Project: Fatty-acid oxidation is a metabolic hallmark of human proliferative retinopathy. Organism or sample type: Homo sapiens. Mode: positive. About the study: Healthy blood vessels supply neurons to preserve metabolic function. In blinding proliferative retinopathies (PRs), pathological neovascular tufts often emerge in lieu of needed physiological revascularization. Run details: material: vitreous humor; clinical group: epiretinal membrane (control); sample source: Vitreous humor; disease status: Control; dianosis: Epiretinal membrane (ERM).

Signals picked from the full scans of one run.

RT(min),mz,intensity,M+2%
14.30,182.985,1.9e6,-
14.30,214.084,1.2e5,-
14.31,73.065,1.7e6,-
14.31,114.091,1.0e6,-
14.31,84.960,3.6e5,-
14.32,217.107,6.6e5,-
14.34,113.964,3.8e5,-
14.36,73.065,1.9e6,-
14.36,89.060,1.4e6,-
14.36,114.091,1.1e6,-
14.36,195.102,1.9e5,-
14.37,125.986,1.3e6,-
14.40,73.065,1.9e6,-
14.40,141.000,1.1e6,-
14.40,114.091,1.1e6,-
14.40,217.107,7.5e5,-
14.41,149.023,7.2e5,-
14.42,141.959,2.1e6,-
14.43,84.960,3.7e5,-
14.44,214.084,1.1e5,-
14.44,216.085,8.1e5,-
14.44,118.065,6.2e5,-
14.48,113.964,3.7e5,-
14.49,84.960,3.6e5,-
14.54,118.065,6.4e5,-
14.55,217.107,6.8e5,-
14.55,100.076,4.2e5,-
14.58,89.060,1.5e6,-
14.58,144.982,7.9e5,-
14.59,141.959,2.1e6,-
14.60,73.065,1.5e6,-
14.63,73.065,1.8e6,-
14.63,89.060,1.4e6,-
14.63,217.107,7.2e5,-
14.63,117.091,6.9e5,-
14.63,113.964,3.8e5,-
14.64,125.986,1.2e6,-
14.67,144.982,7.9e5,-
14.73,73.065,1.7e6,-
14.73,141.000,1.1e6,-
14.73,214.084,1.2e5,-
14.74,141.959,2.1e6,-
14.74,84.960,3.7e5,-
14.75,125.986,1.2e6,-
14.75,217.107,6.7e5,-
14.75,214.094,1.1e5,-
14.82,214.084,1.3e5,-
14.83,73.065,1.7e6,-
14.83,217.107,6.1e5,-
14.85,89.060,1.2e6,-
14.85,114.091,1.0e6,-
14.85,118.065,6.2e5,-
14.87,100.076,4.3e5,-
14.88,149.023,6.7e5,-
14.89,118.065,6.4e5,-
14.91,214.094,1.1e5,-
14.92,217.107,7.3e5,-
14.92,113.964,3.6e5,-
14.92,173.081,1.1e5,-
14.93,141.000,1.0e6,-
14.95,195.102,1.9e5,-
14.96,73.065,1.7e6,-
14.96,89.060,1.3e6,-
14.96,125.986,1.2e6,-
14.96,114.091,1.0e6,-
14.96,117.091,6.4e5,-
14.98,73.065,1.7e6,-
15.03,144.982,7.9e5,-
15.03,195.102,1.7e5,-
15.05,216.085,7.7e5,-
15.05,125.986,1.2e6,-
15.06,89.060,1.3e6,-
15.08,141.959,2.1e6,-
15.08,73.065,1.6e6,-
15.12,125.986,1.2e6,-
15.12,216.085,7.6e5,-
15.12,214.084,1.3e5,-
15.12,73.065,1.9e6,-
15.12,89.060,1.5e6,-
15.12,217.107,6.5e5,-
15.13,117.091,6.7e5,-
15.13,100.076,4.0e5,-
15.13,113.964,3.7e5,-
15.21,141.000,1.0e6,-
15.21,216.085,7.5e5,-
15.21,84.960,3.5e5,-
15.24,73.065,2.2e6,-
15.24,89.060,1.6e6,-
15.24,125.986,1.3e6,-
15.24,114.091,1.2e6,-
15.24,117.091,8.4e5,-
15.24,195.102,1.8e5,-
15.25,149.023,6.5e5,-
15.26,113.964,4.0e5,-
15.29,74.096,2.1e6,-
15.29,114.091,1.2e6,-
15.29,117.091,9.5e5,-
15.30,182.985,2.0e6,-
15.32,214.084,1.2e5,-
15.32,84.960,3.4e5,-
15.33,141.959,2.2e6,-
15.33,217.107,7.6e5,-
15.33,149.023,7.1e5,-
15.33,100.076,4.3e5,-
15.33,74.060,2.5e5,-
15.34,141.000,1.1e6,-
15.36,144.982,7.9e5,-
15.36,118.065,6.4e5,-
15.37,114.091,1.4e6,-
15.37,195.102,1.8e5,-
15.38,113.964,3.8e5,-
15.41,214.084,1.2e5,-
15.45,114.091,1.4e6,-
15.45,117.091,1.2e6,-
15.48,195.102,1.9e5,-
15.50,125.986,1.3e6,-
15.52,141.959,2.1e6,-
15.52,117.091,1.2e6,-
15.52,83.060,2.7e5,-
15.52,214.084,1.2e5,-
15.54,141.000,1.1e6,-
15.54,216.085,8.1e5,-
15.54,100.076,4.2e5,-
15.57,144.982,7.9e5,-
15.60,114.091,1.5e6,-
15.60,79.021,2.9e5,-
15.62,113.964,3.9e5,-
15.62,84.960,3.6e5,-
15.63,117.091,1.3e6,-
15.63,141.000,1.1e6,-
15.64,144.982,8.0e5,-
15.70,217.107,7.5e5,-
15.72,144.982,8.0e5,-
15.75,141.000,1.0e6,-
15.75,79.021,2.7e5,-
15.76,84.960,3.7e5,-
15.77,74.096,2.2e6,-
15.77,125.986,1.3e6,-
15.78,141.959,2.1e6,-
15.79,118.065,6.3e5,-
15.79,113.964,3.7e5,-
15.80,214.085,1.1e5,-
15.81,83.060,2.7e5,-
15.82,182.985,2.0e6,-
15.85,114.091,1.5e6,-
15.85,117.091,1.3e6,-
15.86,113.964,3.5e5,-
15.86,214.084,1.2e5,-
15.90,113.964,3.9e5,-
15.93,118.065,6.2e5,-
15.94,114.091,1.5e6,-
15.94,117.091,1.5e6,-
15.94,141.000,1.0e6,-
15.99,89.060,2.2e6,-
